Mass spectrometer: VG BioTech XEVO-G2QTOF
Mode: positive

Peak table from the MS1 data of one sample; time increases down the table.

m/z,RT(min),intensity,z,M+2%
145.953,13.40,2.0e2,-,-
186.977,13.40,1.9e2,-,-
89.940,13.40,1.3e2,-,-
139.961,13.41,4.1e2,-,-
114.968,13.41,1.5e2,-,-
140.995,13.41,1.8e2,-,-
193.928,13.41,1.8e2,-,-
131.930,13.41,1.6e2,-,-
258.890,13.42,2.2e2,-,-
193.925,13.42,1.9e2,-,-
172.978,13.42,1.4e2,-,-
139.965,13.43,3.9e2,-,-
161.971,13.44,1.7e2,-,-
246.859,13.44,1.4e2,-,-
142.960,13.49,5.5e2,-,-
89.508,13.50,1.7e2,-,-
169.964,13.50,1.4e2,-,-
182.960,13.51,2.4e2,-,-
199.986,13.51,1.3e2,-,-
107.949,13.51,2.5e2,-,-
180.989,13.51,1.5e2,-,-
143.959,13.52,5.2e2,-,-
171.998,13.52,2.3e2,-,-
136.951,13.53,1.3e2,-,-
142.954,13.54,1.6e2,-,-
303.893,13.54,1.5e2,-,-
114.967,13.54,1.4e2,-,-
169.969,13.55,2.0e2,-,-
97.966,13.56,3.7e2,-,-
280.866,13.56,1.4e2,-,-
114.963,13.56,1.4e2,-,-
139.987,13.56,1.4e2,-,-
156.966,13.57,3.1e2,-,-
131.969,13.57,1.4e2,-,-
275.891,13.57,1.4e2,-,-
159.964,13.58,7.2e2,-,-
241.887,13.58,1.7e2,-,-
136.949,13.59,2.4e2,-,-
106.992,13.60,1.3e2,-,-
145.928,13.60,5.1e2,-,-
